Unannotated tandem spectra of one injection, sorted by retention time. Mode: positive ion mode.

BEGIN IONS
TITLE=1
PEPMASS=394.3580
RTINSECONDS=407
195.1221 100
377.3248 79
378.3253 30
177.1110 25
392.3130 18
133.0865 17
279.1062 8
113.1328 8
196.1224 8
265.2494 8
333.2970 7
347.2064 7
134.0904 7
143.0676 7
371.1788 7
89.0560 7
196.0145 7
183.2078 6
END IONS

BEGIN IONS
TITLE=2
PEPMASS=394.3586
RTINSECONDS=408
195.1230 100
377.3264 97
378.3298 30
133.0851 22
151.1008 22
196.1267 16
214.0250 15
177.1107 11
271.2687 9
301.2099 9
107.0196 9
107.0731 8
127.1476 8
297.1777 8
356.1843 8
377.0044 8
161.1354 8
379.3420 8
END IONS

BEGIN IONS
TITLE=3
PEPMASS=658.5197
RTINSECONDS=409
641.4850 100
642.4877 66
133.0889 41
221.1402 33
459.2811 33
177.1086 30
331.1906 30
460.2927 26
441.2637 16
131.0782 15
183.2112 15
294.6895 15
310.1928 15
475.3040 15
624.3881 15
127.1116 14
359.3166 14
643.4856 14
END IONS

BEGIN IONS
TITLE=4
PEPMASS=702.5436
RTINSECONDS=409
702.5374 100
685.5149 26
503.3050 15
177.1154 13
459.2815 12
133.0857 10
504.3182 9
265.1656 8
686.5079 8
147.1001 7
694.3976 6
193.0197 6
227.1298 6
565.3165 6
477.1436 6
521.7280 6
263.1422 5
371.2246 5
END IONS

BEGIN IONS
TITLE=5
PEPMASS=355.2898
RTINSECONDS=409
353.1777 100
331.3056 44
303.1694 32
295.3007 30
321.1986 29
335.3143 27
339.2760 27
121.0397 25
190.1687 25
263.2384 25
271.2536 25
327.2306 25
331.1516 25
127.0578 24
296.9635 24
309.1352 24
321.2414 24
332.3176 24
END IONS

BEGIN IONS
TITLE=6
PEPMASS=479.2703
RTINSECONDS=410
399.3055 100
465.3781 67
283.1757 44
400.3094 38
401.3045 18
177.1154 14
376.1876 11
297.1896 7
151.1130 7
319.1459 7
461.1763 7
413.1613 6
297.1588 6
245.2204 6
267.9908 6
356.2010 6
442.3182 6
191.0361 5
END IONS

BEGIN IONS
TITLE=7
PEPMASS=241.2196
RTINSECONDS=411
205.1952 100
135.1171 33
223.2066 32
149.1324 32
121.1009 24
153.1298 19
163.1490 17
109.1009 15
111.1147 15
123.1173 15
206.1980 14
139.1121 12
125.1320 11
97.0661 11
115.0756 10
167.1416 10
107.0845 10
129.0888 8
END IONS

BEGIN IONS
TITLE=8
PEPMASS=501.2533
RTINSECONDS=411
501.2464 100
177.0909 13
392.7375 7
297.1794 6
139.1167 5
377.3343 5
185.1143 5
361.1975 5
445.7831 5
395.1779 5
397.2924 5
104.9931 4
207.9482 4
263.1957 4
268.9672 4
421.3281 4
295.0207 4
307.2053 4
END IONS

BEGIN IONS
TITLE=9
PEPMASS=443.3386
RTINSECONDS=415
443.3348 100
137.0980 7
199.1779 7
397.7612 7
426.3297 6
107.0463 6
213.1611 6
398.2133 6
117.0679 5
239.1521 5
295.1334 5
END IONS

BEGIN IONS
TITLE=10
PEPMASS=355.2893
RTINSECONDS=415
332.2234 100
187.1540 78
337.2649 72
181.1914 69
217.1944 67
353.2551 67
269.9847 64
293.2544 64
332.2886 64
123.1156 61
332.1690 61
177.0908 58
264.2335 58
295.2734 58
333.2932 58
171.1308 56
229.0334 56
282.8920 56
END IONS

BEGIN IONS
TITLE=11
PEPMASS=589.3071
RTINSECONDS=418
589.2988 100
569.3707 32
282.1261 19
551.3607 11
469.3478 10
301.1392 10
285.1696 9
337.1058 9
510.4365 9
546.3569 9
275.2081 8
239.0898 8
113.9737 8
159.9829 8
299.1310 7
267.1607 7
587.3779 7
510.3472 7
END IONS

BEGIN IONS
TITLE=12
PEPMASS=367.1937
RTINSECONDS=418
365.1359 100
365.2667 55
285.1342 26
303.1441 25
344.1729 19
339.1682 13
340.1697 11
305.1421 9
321.1512 9
365.2086 9
286.1404 9
128.9866 8
126.9704 7
330.2512 7
344.2118 7
112.9699 7
185.1196 7
173.0136 6
END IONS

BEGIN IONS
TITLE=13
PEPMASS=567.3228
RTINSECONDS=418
487.3597 100
488.3648 25
553.4315 22
371.2257 11
489.3676 11
546.3574 7
554.4432 6
282.1153 5
281.2484 5
565.3798 5
109.1048 5
155.0164 5
175.1567 5
122.1028 4
193.0500 4
337.1771 4
113.1348 4
128.9991 4
END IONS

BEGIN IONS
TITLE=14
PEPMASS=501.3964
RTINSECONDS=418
273.1797 100
274.1838 19
499.3190 8
209.1022 8
215.1306 8
272.9983 7
210.1183 7
461.2914 7
188.9314 7
352.2141 7
188.1070 6
229.8886 6
292.1590 6
415.1762 6
425.3038 6
453.2817 6
499.3672 6
123.9419 6
END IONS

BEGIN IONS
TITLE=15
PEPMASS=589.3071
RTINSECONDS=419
589.2988 100
546.3574 22
469.3477 14
551.3648 12
569.3699 10
282.1257 9
485.3483 8
510.4260 7
283.1146 6
240.0843 6
510.3462 5
570.3835 5
289.2236 5
331.1732 5
380.8077 5
337.1086 5
373.7916 5
421.3035 5
END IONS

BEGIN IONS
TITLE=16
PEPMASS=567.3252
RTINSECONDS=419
487.3609 100
488.3610 28
489.3644 13
553.4179 12
388.2077 10
391.3282 9
165.1040 9
210.0088 9
284.1205 9
283.2521 8
400.9953 8
365.2235 8
277.1796 7
371.2282 7
539.5010 7
133.0866 7
280.1266 7
283.1729 7
END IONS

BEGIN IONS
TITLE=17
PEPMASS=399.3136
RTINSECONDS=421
399.3079 100
397.2710 15
184.0150 8
379.3320 8
160.1175 7
196.1286 7
266.9748 7
235.2096 7
355.2095 7
139.8847 6
143.0866 6
365.2633 6
360.2470 6
END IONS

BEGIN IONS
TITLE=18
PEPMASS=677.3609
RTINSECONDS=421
677.3511 100
557.4061 24
577.4209 21
337.1026 20
558.4008 15
377.2632 13
365.1341 12
239.0983 11
216.9016 10
273.1070 10
495.3501 10
172.1232 10
237.0641 10
253.1637 10
259.1745 10
330.1576 10
657.3268 10
210.1127 9
END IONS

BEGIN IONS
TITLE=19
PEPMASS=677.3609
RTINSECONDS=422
677.3515 100
557.3967 24
337.0975 18
163.0794 11
133.0866 10
250.2302 10
578.7640 9
675.4540 9
276.1512 9
366.1660 9
644.0497 9
117.0902 9
142.9383 9
181.1272 9
332.1401 9
265.1651 8
308.2446 8
353.2113 8
END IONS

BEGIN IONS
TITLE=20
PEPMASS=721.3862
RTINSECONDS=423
601.4308 100
366.1357 61
602.4319 59
367.1864 54
365.1303 48
177.1108 44
336.8743 41
369.7359 41
641.5009 41
719.1752 41
719.3352 41
142.0965 39
298.1775 39
710.9720 39
133.1026 38
168.1039 38
485.6540 38
586.1577 38
END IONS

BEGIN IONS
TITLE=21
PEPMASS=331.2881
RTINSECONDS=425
313.2719 100
149.0596 76
239.2370 46
109.1030 21
222.2314 19
137.1318 18
123.1189 15
151.1472 15
95.0842 14
96.0922 10
111.1185 10
258.2502 10
305.2708 10
105.0298 9
111.0803 9
125.0912 8
215.1395 8
257.2482 8
END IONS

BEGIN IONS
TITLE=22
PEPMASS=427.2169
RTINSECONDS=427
185.1252 100
151.1009 93
326.2712 90
374.2187 90
149.0218 86
169.0772 83
294.1984 76
390.3026 76
347.1916 72
361.1809 72
139.0746 69
210.1098 69
324.2382 69
114.9821 66
128.9902 66
177.9996 66
252.1587 66
269.1981 66
END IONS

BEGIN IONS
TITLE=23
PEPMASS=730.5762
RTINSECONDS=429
730.5661 100
173.1540 30
231.1973 22
289.2348 18
713.5396 11
115.1109 10
349.2654 7
715.5317 7
174.1594 6
347.2823 6
109.0993 6
348.3037 6
117.0950 5
134.0908 5
353.2598 5
405.3484 5
569.7926 5
159.1353 4
END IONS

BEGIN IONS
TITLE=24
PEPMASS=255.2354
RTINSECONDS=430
219.2113 100
149.1321 49
121.1005 41
237.2228 30
125.0973 28
139.1112 23
135.1183 21
163.1491 21
220.2144 17
107.0869 15
123.1166 14
167.1429 14
95.0831 14
111.1157 14
153.1263 12
111.0823 11
157.1227 10
97.1002 9
END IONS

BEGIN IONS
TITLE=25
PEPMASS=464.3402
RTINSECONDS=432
464.3341 100
145.0983 8
444.3535 7
187.1189 5
113.9929 5
133.0866 4
177.0908 4
317.1919 4
121.1010 4
211.9146 4
122.1117 4
219.1389 4
238.2193 4
308.1359 4
264.1106 4
427.1715 4
END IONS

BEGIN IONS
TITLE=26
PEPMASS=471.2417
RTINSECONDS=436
471.2360 100
277.1443 7
469.3454 7
142.9381 5
451.4803 5
369.2978 5
248.0835 4
189.0490 4
227.1327 4
114.1011 4
154.0723 4
216.1816 4
272.1580 4
430.8570 4
314.1540 4
316.1693 4
450.8004 4
313.2701 3
END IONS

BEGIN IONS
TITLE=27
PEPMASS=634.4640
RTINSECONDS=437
634.4558 100
131.0713 28
212.9259 28
271.1749 28
169.0900 27
265.1649 27
337.0945 27
173.1130 26
222.1298 26
380.2963 26
139.1143 25
177.1145 25
402.8087 25
443.8497 25
95.1143 24
165.9711 24
271.0800 24
295.9398 24
END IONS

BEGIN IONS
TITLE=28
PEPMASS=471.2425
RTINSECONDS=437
471.2356 100
391.2791 4
469.3296 3
142.9387 3
363.1706 2
129.0736 2
392.3768 2
107.0873 2
343.1429 2
202.1348 2
296.1381 2
306.2370 2
387.3814 2
233.1496 2
156.1770 2
203.1254 2
213.1086 2
303.1622 2
END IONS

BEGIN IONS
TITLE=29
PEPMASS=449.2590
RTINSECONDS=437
369.2966 100
370.3012 21
371.2981 10
449.2534 9
323.2290 6
401.1503 5
153.1039 5
229.1596 5
144.1108 5
151.0982 5
311.2499 5
318.1272 5
349.3096 5
394.1055 5
433.1999 5
384.1970 4
239.1466 4
434.2167 4
END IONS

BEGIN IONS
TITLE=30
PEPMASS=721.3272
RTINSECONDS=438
177.0899 100
105.0315 80
377.1972 60
178.0938 59
718.3681 55
380.2824 53
719.4426 52
437.2813 39
124.0814 37
388.2701 37
309.1735 36
319.1955 36
489.2838 36
246.1956 35
648.4208 35
377.7378 33
395.0692 32
111.0422 31
END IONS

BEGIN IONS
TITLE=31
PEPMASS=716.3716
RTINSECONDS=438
177.0910 100
377.1944 61
716.3702 22
178.0948 16
378.1958 15
577.3076 15
699.3441 13
101.0581 12
105.0337 10
355.2567 10
352.2140 9
106.0354 8
505.2388 8
624.8945 8
144.0750 7
258.1733 7
427.2083 7
191.0937 7
END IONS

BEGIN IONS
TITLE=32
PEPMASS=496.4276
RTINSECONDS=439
479.3944 100
480.3982 52
413.3226 33
283.1766 31
177.1117 29
285.2789 22
221.1409 19
414.3271 19
329.3011 15
481.4005 10
133.0865 8
465.3297 7
241.2497 7
391.3322 7
191.1021 6
239.1568 6
375.3385 5
442.8202 5
END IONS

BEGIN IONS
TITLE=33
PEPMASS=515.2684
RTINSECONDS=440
515.2658 100
455.3044 18
513.3504 17
397.2694 14
142.9385 10
187.1050 10
367.1906 9
212.1290 8
97.0632 8
177.0987 8
355.3255 8
400.8123 8
435.3216 8
391.3448 7
105.0338 7
178.0946 7
251.1651 7
339.2101 7
END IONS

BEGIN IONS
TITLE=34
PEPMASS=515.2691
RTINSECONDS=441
513.3516 100
283.2643 92
436.4023 82
178.0949 35
497.3960 34
263.2002 33
244.1971 30
376.2864 30
476.0800 29
510.8454 29
142.9368 28
175.1304 28
510.3467 28
356.2328 27
370.3056 27
472.2703 27
177.0960 25
184.9086 25
END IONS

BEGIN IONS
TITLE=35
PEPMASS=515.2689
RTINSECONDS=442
515.2612 100
513.3527 16
437.4002 11
435.3709 9
321.1734 8
142.9396 7
436.4026 7
283.2579 6
245.1361 6
401.1105 6
150.1320 5
379.2783 5
111.9999 5
113.0882 5
255.1951 5
437.2937 5
133.0681 4
157.0901 4
END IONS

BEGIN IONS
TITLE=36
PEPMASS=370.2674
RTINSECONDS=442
211.2425 100
368.4197 79
274.2837 58
255.9006 53
290.3010 51
147.1144 49
155.1798 49
368.1432 49
316.1233 47
356.2214 47
129.0556 44
END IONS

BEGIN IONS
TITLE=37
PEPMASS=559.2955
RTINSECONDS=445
142.9429 100
480.4218 60
481.4339 50
325.2016 47
391.2819 47
144.9331 43
337.2173 41
446.0808 40
105.0704 37
439.3443 37
203.9196 34
329.2079 34
455.3325 34
177.0431 32
557.4172 32
103.0747 31
545.9574 31
151.0298 29
END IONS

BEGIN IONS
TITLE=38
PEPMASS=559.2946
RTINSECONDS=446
559.2877 100
142.9387 10
480.4260 8
365.1993 3
309.2785 3
455.3355 3
481.4245 3
347.2653 3
141.1099 3
141.9353 3
221.0761 3
149.0961 2
384.2495 2
391.2749 2
117.0850 2
151.0298 2
160.9561 2
239.1007 2
END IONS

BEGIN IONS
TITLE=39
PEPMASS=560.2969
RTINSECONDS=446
560.2933 100
142.9381 17
455.3354 13
439.3529 12
481.4251 11
479.3375 10
480.4259 9
456.3344 7
391.2913 6
347.2554 6
368.2768 6
353.9885 5
554.6928 5
167.1437 5
309.2679 5
350.2727 5
107.0051 5
125.9308 5
END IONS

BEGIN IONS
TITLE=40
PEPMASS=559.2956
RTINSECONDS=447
559.2885 100
142.9396 7
480.4189 4
455.3279 3
439.3460 3
479.3940 3
545.4140 2
556.4268 2
436.3945 1
435.3618 1
481.4261 1
357.0700 1
456.3387 1
556.8536 1
237.0791 1
107.0113 1
436.3216 1
309.2778 1
END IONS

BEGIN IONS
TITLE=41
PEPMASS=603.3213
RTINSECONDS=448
603.3143 100
483.3601 11
352.1648 7
142.9403 7
500.3757 6
310.2757 6
455.3401 6
524.4556 6
499.3598 5
319.1944 5
346.3323 5
276.1609 5
234.1434 5
309.1316 5
261.1078 4
397.3051 4
335.1595 4
480.4392 4
END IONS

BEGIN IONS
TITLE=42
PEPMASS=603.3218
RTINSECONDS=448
603.3152 100
483.3648 12
142.9378 12
524.4485 10
499.3625 6
243.1162 6
334.1521 5
253.1033 5
325.2089 4
337.1020 4
525.4473 4
525.4619 4
151.1178 4
175.1541 4
283.1093 4
455.3511 4
599.8683 4
239.0843 3
END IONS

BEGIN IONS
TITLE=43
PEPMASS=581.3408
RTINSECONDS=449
501.3769 100
502.3808 24
457.3496 15
309.2762 11
503.3853 9
101.0661 8
368.9067 7
481.4045 6
439.7544 6
498.4070 6
179.1258 6
185.1304 6
458.3548 5
381.3169 5
502.2363 5
89.0634 5
93.0682 5
124.0814 5
END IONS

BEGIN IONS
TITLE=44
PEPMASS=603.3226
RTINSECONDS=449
603.3154 100
524.4492 12
483.3661 7
525.4520 6
500.3567 5
439.3315 4
499.3580 4
523.3615 3
435.3054 3
479.3968 3
142.9354 3
146.9963 2
177.1118 2
318.1129 2
429.7473 2
460.2114 2
108.0813 2
167.0202 2
END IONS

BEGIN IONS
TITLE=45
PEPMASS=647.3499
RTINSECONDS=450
647.3408 100
527.3947 21
528.3906 14
239.0843 12
237.0653 9
568.4615 9
191.0112 7
355.0740 7
158.1009 6
463.3302 6
149.0147 6
373.0843 6
632.5264 6
205.0396 6
235.0721 5
265.1133 5
326.9821 5
433.3488 5
END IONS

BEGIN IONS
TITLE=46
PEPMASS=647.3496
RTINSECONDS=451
647.3404 100
527.3918 9
239.0882 7
568.4836 3
142.9365 3
178.0604 3
287.1497 3
528.3967 2
195.0602 2
479.3308 2
569.4826 2
625.4448 2
439.3501 2
222.0764 2
244.1163 2
248.1430 2
265.1062 2
352.1916 2
END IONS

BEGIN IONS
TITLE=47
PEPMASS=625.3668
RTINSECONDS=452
545.4024 100
546.4062 41
547.4069 11
524.4299 7
371.1000 5
177.1145 5
622.4468 5
501.3793 5
301.8655 5
221.1323 5
246.1208 4
384.1872 4
483.3825 4
338.1457 4
441.2357 4
607.3955 4
610.4323 4
137.9793 4
END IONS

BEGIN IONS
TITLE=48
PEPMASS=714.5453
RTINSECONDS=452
283.2622 100
714.5361 65
697.5132 21
589.4340 20
284.2675 19
590.4395 13
698.5077 11
416.3476 10
648.3555 10
703.4903 10
377.2087 9
711.9961 9
352.3894 8
510.7330 8
119.0466 8
177.1085 8
711.4779 8
372.7620 7
END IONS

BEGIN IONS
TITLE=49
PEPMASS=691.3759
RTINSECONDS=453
691.3688 100
571.4192 27
572.4224 10
612.5037 9
591.4329 5
590.4416 5
587.4164 4
309.1328 4
439.3414 4
567.3929 4
239.0852 3
266.1595 3
391.2726 3
621.3556 3
221.1380 3
483.3865 3
385.3647 3
611.4706 3
END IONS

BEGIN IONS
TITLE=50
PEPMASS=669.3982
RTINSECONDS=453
589.4260 100
283.2604 56
284.2625 25
590.4335 18
591.4343 15
545.4059 13
653.4843 13
584.4760 12
93.0797 9
327.2841 9
221.1676 9
233.8117 9
228.0533 8
374.0987 8
117.0957 8
399.2689 8
656.4899 8
662.3969 8
END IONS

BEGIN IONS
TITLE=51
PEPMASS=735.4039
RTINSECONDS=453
735.3936 100
615.4424 44
616.4495 27
635.4513 14
634.4638 13
617.4466 11
612.5114 9
279.2286 7
423.8451 7
142.9413 7
633.4482 7
117.0936 6
224.8819 6
319.0816 6
253.0430 6
234.1858 6
392.7921 5
221.0730 5
END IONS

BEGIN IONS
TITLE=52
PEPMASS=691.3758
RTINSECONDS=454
691.3674 100
571.4175 29
590.4264 8
573.4165 8
572.4196 8
391.2882 7
689.4860 7
177.1090 6
239.0890 6
365.1408 6
309.1242 5
611.4760 5
591.4374 5
684.4778 5
223.1232 5
415.2403 4
195.0613 4
347.2167 4
END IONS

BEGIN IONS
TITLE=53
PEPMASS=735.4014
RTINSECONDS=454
735.3908 100
615.4473 32
616.4467 11
635.4623 7
731.5591 5
634.4471 5
636.4722 4
133.0841 4
285.1397 4
369.7544 3
141.1097 3
142.9436 3
283.1118 3
515.3120 3
615.0231 3
243.1230 3
265.1110 3
383.2054 3
END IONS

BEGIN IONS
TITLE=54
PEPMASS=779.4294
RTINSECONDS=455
659.4658 100
660.4662 58
678.4709 37
285.2809 36
675.4523 36
677.4901 29
659.5498 28
679.4828 27
391.2962 24
615.4337 20
146.1105 19
527.3871 19
142.9341 19
265.1062 19
680.4673 19
133.0887 18
270.2489 18
321.1305 18
END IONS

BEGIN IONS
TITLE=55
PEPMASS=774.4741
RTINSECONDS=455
677.4777 100
678.4809 40
659.4742 19
679.4880 18
680.4818 11
200.8563 8
673.5005 8
189.0460 7
264.2622 7
693.4567 7
133.0818 7
225.1085 7
433.3321 7
660.4845 7
317.0995 7
370.2364 7
381.2853 7
699.5162 7
END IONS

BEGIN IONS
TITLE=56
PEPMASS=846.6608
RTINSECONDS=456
846.6498 100
231.1967 20
173.1562 13
347.2893 12
117.0914 11
551.4312 10
289.2355 9
829.6193 8
766.5306 7
117.1173 6
232.2247 6
722.5197 6
721.5102 6
249.2109 6
276.9776 6
353.2035 6
314.1751 5
463.3689 5
END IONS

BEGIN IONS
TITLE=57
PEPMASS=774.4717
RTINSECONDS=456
677.4819 100
678.4877 22
679.4878 13
673.5348 5
659.4612 4
680.4830 4
413.2378 4
215.1703 3
419.2816 3
134.0976 3
671.0886 3
675.5303 3
675.6699 3
273.1823 3
456.8314 3
767.5087 3
124.0814 3
313.2877 3
END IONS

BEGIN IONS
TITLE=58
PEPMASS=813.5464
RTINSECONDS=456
716.5505 100
721.5031 56
717.5541 51
309.2763 15
464.1481 11
811.5688 11
249.1807 11
722.5153 11
716.8308 10
336.7646 10
355.0742 10
361.1767 9
457.3755 9
581.1765 9
393.3048 9
537.6829 9
615.7291 9
722.3454 9
END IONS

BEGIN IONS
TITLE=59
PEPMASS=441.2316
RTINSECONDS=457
441.2251 100
188.1278 26
151.0990 6
439.3202 5
421.3523 5
142.9405 4
438.8168 4
229.1477 3
253.2013 3
439.2417 3
361.3241 3
402.2320 3
109.0965 3
146.1010 3
124.0770 3
169.0305 3
229.1687 3
297.2717 3
END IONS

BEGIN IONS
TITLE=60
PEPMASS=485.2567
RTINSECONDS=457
485.2507 100
441.2293 7
231.1242 7
443.2091 7
483.3528 7
442.2319 6
406.3531 5
329.6950 5
427.3022 5
379.3315 4
483.7060 4
117.0893 4
141.9709 4
215.1277 4
215.1801 4
237.1557 4
344.7838 4
340.2103 4
END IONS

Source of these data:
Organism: Homo sapiens
Acquired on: maXis
Material: skin swab
Title: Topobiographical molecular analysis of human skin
